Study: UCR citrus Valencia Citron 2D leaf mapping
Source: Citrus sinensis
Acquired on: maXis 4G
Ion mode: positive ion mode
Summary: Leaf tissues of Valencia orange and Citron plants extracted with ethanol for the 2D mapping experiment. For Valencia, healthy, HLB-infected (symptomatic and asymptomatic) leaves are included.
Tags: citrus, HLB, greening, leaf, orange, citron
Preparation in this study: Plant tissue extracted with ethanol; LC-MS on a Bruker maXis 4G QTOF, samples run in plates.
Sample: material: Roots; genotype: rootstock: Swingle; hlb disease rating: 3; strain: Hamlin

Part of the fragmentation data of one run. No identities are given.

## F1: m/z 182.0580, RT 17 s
136.0759  999, 182.0590  797, 165.0535  738
123.0438  342, 119.0496  216, 147.0447  104
137.0815  76, 166.0611  64, 159.9682  56
95.0453  52, 137.0576  50, 120.0549  44
135.0695  44, 166.0893  42, 109.0291  39
136.0459  35

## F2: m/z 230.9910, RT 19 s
230.9904  999, 186.1071  446, 229.1564  320
214.0610  297, 127.0321  272, 175.0416  255
215.0697  185, 172.1000  168, 209.0472  168
143.0124  163, 116.0695  135, 185.0925  126
216.0566  107, 139.1670  101, 107.0179  95
144.0585  95, 191.0394  95, 155.0276  93

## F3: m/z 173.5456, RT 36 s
171.0453  999, 162.0308  441, 151.0300  210
162.1368  152, 85.0291  143, 133.9814  138
119.0223  134, 159.9720  129, 139.0368  125
161.0359  125, 133.0170  116, 110.9736  112
127.0420  103, 169.0396  103, 172.0380  98
109.0310  94, 115.0060  94, 150.0116  94

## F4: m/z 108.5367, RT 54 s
98.5105  999, 96.0089  270, 97.5533  115
98.5677  112

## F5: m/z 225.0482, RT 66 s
146.0601  999, 105.0367  408, 177.0059  377
184.9754  339, 222.0046  283, 141.9605  258
145.0503  251, 203.0466  251, 207.9880  245
146.0095  232, 159.9667  232, 206.0429  226
183.0256  207, 98.9742  201, 195.0154  195
207.0219  189, 175.1128  182, 202.0597  182

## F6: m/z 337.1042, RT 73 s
337.1014  999, 147.0473  290, 155.0726  98
119.0524  93, 248.0588  93, 151.0240  87
93.0713  78, 259.1065  70, 240.0885  62
137.1348  61, 122.0286  55, 291.0551  53
186.0371  51, 195.0349  49, 223.8867  49
79.0523  47, 176.0472  47, 215.1050  47

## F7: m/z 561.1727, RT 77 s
205.0988  999, 188.0715  841, 146.0605  204
206.0993  111, 189.0755  89, 159.0957  43
147.0480  42, 144.0788  33

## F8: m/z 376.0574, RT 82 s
147.0443  999, 148.0479  138, 233.0278  115
119.0485  71, 169.0247  54

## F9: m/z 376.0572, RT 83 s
147.0444  999, 233.0282  217, 119.0493  133
148.0469  124, 248.9911  32

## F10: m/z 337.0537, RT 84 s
337.0529  999, 147.0443  167, 177.0628  141
211.1360  82, 301.0376  75, 335.1918  68
184.0500  66, 223.1133  63, 275.0549  63
293.1097  63, 147.0160  61, 203.0748  61
225.1261  61, 289.1576  61, 303.1114  61
326.1281  59, 176.1380  56, 262.0344  56

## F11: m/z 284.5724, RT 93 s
163.0395  999, 273.0630  676, 149.0136  184
200.0291  154, 189.0103  142, 212.0330  120
273.0344  113, 131.0101  111, 112.9897  106
274.0630  104, 199.0259  99, 235.0581  92
276.7486  90, 164.0427  87, 202.0863  87
273.9551  87, 262.9566  85, 251.9802  78

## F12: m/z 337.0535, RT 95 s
337.0545  999, 105.0322  31, 335.0769  25
316.2093  24, 162.0698  19, 267.0434  19
188.0440  18, 201.0863  18, 174.9701  16
208.0184  16, 266.0521  16, 271.0790  16
303.3228  16, 313.1820  16, 313.6918  16
196.9751  15, 304.9905  15, 119.0474  14

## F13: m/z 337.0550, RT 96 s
337.0564  999, 207.0668  228, 195.0692  177
303.0495  177, 294.9168  150, 331.1341  135
312.9243  123, 144.9737  120, 194.9974  120
261.0797  120, 259.0512  116, 88.0388  112
214.9652  108, 239.0899  108, 120.0818  104
225.0188  104, 145.0295  96, 175.0591  96

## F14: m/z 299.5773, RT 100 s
279.0677  999, 193.0496  690, 285.0302  227
219.0141  224, 251.9933  199, 178.0117  190
85.0267  187, 194.0569  185, 297.0781  142
161.0096  139, 129.0568  133, 270.0637  131
264.9824  125, 270.0908  114, 270.1731  102
162.0373  94, 288.0667  94, 160.0816  88

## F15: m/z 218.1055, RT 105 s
172.0969  999, 174.0913  155, 200.1063  98
173.0992  84, 132.1018  82, 195.0560  82
112.0437  80, 86.0944  78, 105.0336  78
86.0812  64, 159.0693  60, 98.0276  58
154.0861  58, 173.1185  53, 182.0505  51
202.0407  51, 208.0831  51, 180.0692  49

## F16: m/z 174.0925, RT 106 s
174.0937  999, 150.0143  105, 133.9856  42
171.9272  38, 125.0018  37, 156.9610  34
163.0544  33, 151.0339  27, 155.0922  27
147.0789  25, 131.9988  22, 151.0142  22
138.9564  20, 149.0674  19

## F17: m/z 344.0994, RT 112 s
134.0616  999, 282.0328  211, 319.3947  151
152.0743  142, 274.1609  138, 314.1618  138
191.1952  125, 231.0853  121, 322.0427  121
98.9777  116, 199.0672  116, 119.0510  112
221.9998  112, 106.0640  108, 116.0467  103
178.0974  103, 171.0117  99, 182.0266  99

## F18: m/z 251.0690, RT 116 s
251.0682  999, 234.9506  354, 177.0105  175
133.1047  148, 206.0832  148, 214.0479  148
146.0638  132, 219.0199  132, 107.0838  128
219.0652  120, 226.9507  120, 98.9697  117
217.0507  117, 180.0602  113, 159.0038  109
221.0682  109, 81.0701  105, 161.1321  105

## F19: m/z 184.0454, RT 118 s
159.9698  999, 141.9584  478, 184.0432  365
134.0385  185, 160.0540  160, 113.9647  152
175.0406  108, 121.0587  104, 141.9290  104
159.0438  104, 142.9839  92, 153.9611  92
160.9774  88, 143.0046  72, 182.0435  72
177.9799  68, 163.1132  52

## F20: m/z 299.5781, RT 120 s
288.1054  999, 193.0524  989, 288.0684  267
237.0272  260, 231.0984  226, 222.0842  199
223.0911  189, 144.9587  175, 281.1437  159
280.1033  155, 279.0761  149, 262.1033  138
292.0449  138, 281.1003  122, 110.9745  115
200.0081  115, 176.9867  111, 229.1489  111

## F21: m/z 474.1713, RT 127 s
185.0991  999, 474.1698  851, 430.1805  834
186.1064  298, 127.0325  297, 431.1829  278
203.0703  240, 230.0954  146, 126.0244  94
245.0802  64, 187.0457  43, 187.0979  42
157.0679  41, 229.0864  40, 434.0104  37
125.0189  31, 227.0715  31

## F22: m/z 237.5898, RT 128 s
203.0712  999, 230.0964  533, 127.0324  275
186.1059  216, 204.0762  161, 175.0401  134
187.0398  120, 231.0988  53, 147.0445  46
187.1120  44, 176.0427  32

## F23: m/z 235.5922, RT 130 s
203.0694  999, 230.0954  674, 127.0329  276
175.0412  224, 186.1106  181, 185.0129  159
121.0292  147, 171.0500  142, 211.0784  129
185.0973  117, 187.0103  114, 210.0683  109
204.0748  92, 199.0396  85, 193.0290  82
198.0664  80, 186.0700  77, 165.0687  75

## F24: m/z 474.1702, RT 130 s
430.1843  999, 474.1661  482, 185.0995  452
229.0900  326, 203.0701  311, 207.1386  296
127.0306  293, 225.1455  236, 186.1059  184
126.0262  144, 245.0801  132, 177.0543  122
147.0436  114, 147.1212  109, 383.0643  109
431.1871  109, 411.8352  107, 439.0897  107

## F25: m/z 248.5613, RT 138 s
151.0407  999, 237.0562  351, 161.0128  265
221.0337  245, 246.0536  175, 185.0604  129
217.0630  116, 245.0419  109, 186.0172  103
152.0428  99, 229.1492  99, 247.0135  99
210.9520  96, 213.0853  93, 247.0565  93
155.0893  89, 170.0719  83, 177.0634  83

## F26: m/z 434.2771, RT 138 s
434.2762  999, 151.0372  558, 382.7445  391
313.0898  355, 283.0668  211, 313.0701  191
127.0358  172, 319.2165  155, 86.0954  150
104.0724  150, 350.2212  147, 317.0929  136
343.0809  133, 260.0869  111, 348.2436  111
383.2372  108, 285.0826  105, 169.0500  97

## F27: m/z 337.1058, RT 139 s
337.1064  999, 318.0626  127, 312.9390  119
296.9121  113, 294.9174  103, 297.0798  103
233.0448  95, 158.9975  87, 305.1099  87
175.0679  84, 229.0996  84, 284.0367  84
332.9620  82, 335.1884  79, 279.9653  74
121.0300  71, 241.0009  71, 319.0652  71

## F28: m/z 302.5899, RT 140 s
105.0335  999, 224.1070  450, 298.0810  295
219.0183  264, 259.0975  264, 225.1100  237
279.0380  220, 177.0069  206, 280.0603  206
158.9955  196, 195.0085  161, 237.0311  134
191.0514  124, 263.8394  124, 85.0318  120
278.9348  117, 261.1452  110, 285.0777  110

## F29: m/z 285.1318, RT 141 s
285.1322  999, 269.1061  99, 137.0582  66
245.0443  49, 155.0852  48, 243.0489  48
184.0325  46, 107.0747  45, 185.1403  45
235.1032  45, 251.0900  43, 280.0757  40
176.9949  38, 181.0844  38, 262.0882  38
221.0535  37, 264.1023  37, 270.0446  37

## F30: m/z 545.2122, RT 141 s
207.0655  999, 507.4987  673, 160.0744  565
498.5006  416, 177.0543  329, 509.9998  312
177.1034  302, 175.0396  291, 543.2405  274
414.1133  239, 543.1859  225, 423.1024  218
367.1343  194, 507.9704  184, 404.4946  180
519.0063  170, 510.4417  166, 285.1301  163

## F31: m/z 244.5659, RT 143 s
203.0703  999, 233.0569  593, 229.0853  551
232.0475  548, 189.0560  269, 221.0382  238
175.0435  193, 187.0432  190, 128.0558  186
215.0007  179, 176.0448  169, 195.9951  165
230.0390  152, 220.7467  148, 214.0054  145
131.0504  141, 177.9802  134, 178.9666  124

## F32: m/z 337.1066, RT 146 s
337.1070  999, 159.0665  177, 219.0214  129
317.9328  126, 177.0079  112, 120.0814  109
277.1107  95, 236.1432  93, 290.9449  93
279.0390  90, 305.0881  87, 152.0734  84
193.9830  81, 296.8789  81, 238.0455  79
136.0779  76, 159.9928  76, 196.0383  73

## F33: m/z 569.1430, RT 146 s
407.0977  999, 569.1389  813, 318.0426  756
567.3468  452, 319.0502  239, 308.0844  235
245.0831  216, 205.0852  209, 409.0859  198
177.0378  190, 338.1115  190, 159.0411  179
229.0856  163, 287.0698  163, 286.0702  160
211.1412  152, 227.1719  152, 408.1082  152

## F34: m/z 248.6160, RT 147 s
177.0061  999, 228.1006  449, 219.1771  433
237.1096  391, 158.9960  384, 195.0201  336
116.9855  265, 107.0850  256, 159.1154  189
219.0215  170, 95.0855  145, 98.9743  127
192.9801  127, 115.0517  120, 201.1641  113
121.1008  110, 210.0850  106, 145.1035  99

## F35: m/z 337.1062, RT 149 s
337.1062  999, 306.1046  106, 335.0767  106
304.1022  93, 97.0680  91, 156.0769  87
227.8525  78, 318.2252  74, 289.1544  70
168.1012  68, 184.0354  68, 260.9819  68
328.2631  68, 137.0582  63, 251.0903  61
185.0967  57, 316.0585  57, 146.9571  55

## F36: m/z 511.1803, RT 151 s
511.1782  999, 425.1444  665, 508.1815  532
242.1174  433, 260.1288  315, 509.1877  265
188.0723  219, 426.1465  172, 281.0791  154
245.0818  126, 251.0687  113, 223.0991  99
127.0358  86, 243.1214  81, 225.1506  69
210.0898  68, 212.0722  68, 121.0292  67

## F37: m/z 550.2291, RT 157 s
224.1085  999, 242.1172  627, 511.1957  218
105.0339  134, 225.1115  132, 203.0742  108
526.9887  78, 423.1252  64, 547.2546  62
369.1233  46, 221.1975  44, 245.0769  42
253.1111  40, 166.1295  39, 175.0344  39
513.0934  39, 223.1162  39, 173.0137  38

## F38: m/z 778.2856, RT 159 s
778.2873  999, 207.0688  309, 775.2723  212
299.1157  200, 229.0853  184, 649.2380  162
469.1675  153, 485.1744  153, 632.2273  131
125.1691  128, 461.1725  128, 491.1409  128
513.1959  128, 151.0750  122, 224.1087  122
413.1922  122, 631.2313  122, 327.0936  119

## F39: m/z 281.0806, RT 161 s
263.0874  999, 203.0712  396, 187.0367  321
175.0389  317, 201.1024  210, 245.0840  202
191.0331  190, 204.0780  186, 203.0396  170
169.0433  143, 264.0954  143, 241.0332  139
281.0817  131, 237.1379  127, 186.0506  119
255.0418  111, 279.0966  107, 163.0748  103

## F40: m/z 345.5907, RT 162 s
224.1087  999, 105.0329  904, 279.0440  789
237.0312  548, 219.0182  520, 298.0753  221
140.0243  182, 172.9245  148, 225.1046  140
145.0518  131, 208.9730  129, 285.0780  120
324.1069  120, 261.0326  118, 310.1116  109
245.0033  106, 337.0678  104, 186.0531  98

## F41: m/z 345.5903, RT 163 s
105.0324  999, 279.0372  859, 219.0197  391
224.1066  363, 244.9971  273, 222.1026  149
324.1032  146, 213.0383  140, 201.0081  124
225.1194  124, 243.1820  121, 237.0310  115
195.1170  112, 109.0329  109, 284.0854  109
242.1127  105, 287.0007  105, 261.1509  102

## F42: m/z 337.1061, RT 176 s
337.1017  999, 313.9308  105, 325.0316  105
284.1059  100, 207.0159  97, 299.9247  89
312.9292  89, 175.0403  87, 191.1517  87
147.0436  84, 233.0654  84, 259.8937  84
263.0108  84, 121.1040  79, 105.0372  74
131.0568  71, 169.0245  71, 269.0823  71

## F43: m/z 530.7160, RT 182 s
97.0282  999, 453.1873  880, 95.0487  715
443.1750  593, 451.1593  556, 529.1843  500
473.2019  485, 444.1810  468, 89.0243  457
510.2085  449, 416.1855  443, 433.1548  414
467.1812  409, 279.1737  403, 470.1964  394
462.1921  375, 397.1643  366, 417.1771  360

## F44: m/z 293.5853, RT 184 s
224.1064  999, 251.0701  761, 105.0344  485
219.0221  383, 261.0333  340, 225.1092  259
252.0787  247, 175.0284  217, 281.1106  213
174.9956  208, 269.0760  208, 255.1041  196
201.0078  183, 251.0322  179, 284.0586  166
167.0849  162, 177.0102  153, 259.0475  153

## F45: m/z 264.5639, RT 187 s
224.1089  999, 105.0336  878, 158.9980  244
177.0038  238, 245.0005  224, 263.0092  213
202.9851  209, 221.0009  195, 116.9862  125
209.0362  121, 98.9773  107, 106.0368  105
191.0186  99, 195.0254  91, 142.9683  85
155.9867  79, 203.1827  79, 214.9320  72

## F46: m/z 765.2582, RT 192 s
701.2183  999, 702.2183  238, 501.2162  193
483.2054  165, 421.2039  132, 719.2207  118
703.2179  117, 439.2196  103, 457.2254  89
581.1722  88, 511.1746  82, 493.1623  76
537.1812  67, 519.2229  57, 724.2347  56
599.1808  53, 413.2026  48, 475.1447  48

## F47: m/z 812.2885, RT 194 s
789.2734  999, 807.2838  590, 790.2719  343
791.2753  186, 527.2600  174, 808.2763  172
471.1956  119, 701.2123  113, 439.2148  96
251.1115  85, 809.2836  78, 472.0786  75
272.9931  73, 437.2080  73, 224.0975  71
214.9602  70, 267.1762  70, 443.2299  70

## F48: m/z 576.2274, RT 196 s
576.2332  999, 192.0327  798, 132.0119  483
88.0405  325, 349.1494  215, 229.0782  170
337.1066  154, 443.1949  133, 490.2011  128
239.1092  115, 185.1040  105, 331.1702  103
122.0243  94, 558.2111  94, 162.1348  92
503.1748  92, 527.2280  92, 223.0597  87

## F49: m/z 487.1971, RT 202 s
487.1943  999, 259.0959  403, 274.0687  210
97.0273  200, 152.0644  200, 243.1033  193
187.0750  178, 145.0666  175, 309.1137  175
485.2200  168, 145.0416  161, 337.1598  161
424.8306  157, 361.3174  146, 425.2083  146
321.1488  143, 459.5052  143, 217.2606  139

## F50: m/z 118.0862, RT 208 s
118.0867  999, 115.5003  85

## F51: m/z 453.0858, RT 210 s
203.0712  999, 245.0816  451, 288.0870  191
175.0399  130, 204.0724  95, 187.0398  83
450.1357  57, 289.0894  54, 161.0587  41
246.0834  38, 273.0649  36, 453.0838  35
451.1368  32

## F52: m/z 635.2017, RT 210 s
635.1987  999, 485.1855  826, 368.1671  673
589.1893  300, 617.1774  263, 368.6732  248
449.1638  203, 467.1758  186, 350.6630  181
450.1703  179, 503.1995  166, 607.2141  158
255.1367  155, 483.1986  140, 359.6632  138
555.2681  138, 481.9602  123, 633.0528  123

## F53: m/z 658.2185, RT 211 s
635.2034  999, 485.1882  916, 636.2023  572
467.1736  553, 371.1522  346, 617.1897  298
589.2071  274, 486.1927  272, 449.1655  260
468.1780  241, 503.1941  226, 607.2054  215
353.1375  205, 389.1605  181, 337.1033  174
437.1662  174, 325.1230  165, 658.2273  165

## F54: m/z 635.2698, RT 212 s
471.2327  999, 425.2311  665, 575.2611  605
453.2243  531, 472.2338  512, 407.2227  503
607.2055  394, 221.1190  378, 454.2299  348
435.2147  268, 635.2749  268, 379.2228  238
511.2262  230, 215.1464  224, 287.1631  216
201.0909  214, 207.1135  208, 262.1502  205

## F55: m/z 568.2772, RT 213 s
533.2374  999, 419.2093  409, 534.2408  370
359.1861  346, 459.2393  293, 409.2048  288
441.2214  283, 455.2087  280, 456.2099  276
487.2368  261, 337.1132  223, 515.2237  179
271.1692  177, 391.1988  174, 511.1802  167
516.2307  167, 120.0849  165, 527.1910  165

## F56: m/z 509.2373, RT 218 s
509.2372  999, 289.0535  627, 176.0711  251
261.1091  167, 251.0665  157, 281.0777  150
244.1327  141, 226.1252  121, 245.0806  94
507.2362  79, 203.1806  77, 262.1422  73
189.0593  68, 259.0969  63, 299.0934  60
377.1656  58, 465.2425  57, 211.0952  55

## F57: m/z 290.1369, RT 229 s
245.0820  999, 288.0872  682, 273.0625  577
130.0654  524, 233.1085  327, 230.0522  228
274.0676  189, 203.0664  188, 161.0726  180
200.1081  173, 258.0378  162, 270.1512  160
266.0724  149, 182.0998  121, 187.0448  119
198.0891  89, 251.0749  89, 142.0666  84

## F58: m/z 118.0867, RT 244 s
118.0846  999, 96.9940  214, 115.0546  55

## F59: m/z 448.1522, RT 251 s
396.1367  999, 426.1560  754, 288.0871  481
283.0880  302, 207.0185  278, 273.0722  273
345.1312  264, 427.1648  250, 207.9093  240
116.9875  226, 261.0298  212, 237.0329  193
91.1234  189, 145.0442  184, 175.1172  184
393.1064  184, 398.6555  184, 219.0193  170

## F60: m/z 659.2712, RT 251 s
599.2466  999, 613.1097  808, 347.0291  721
659.2747  573, 161.0597  334, 337.1044  317
391.1860  317, 581.2354  300, 437.2006  295
394.2083  282, 205.0463  265, 419.1680  248
217.0876  235, 476.2301  226, 190.1352  221
273.0676  221, 380.0631  221, 513.2098  221
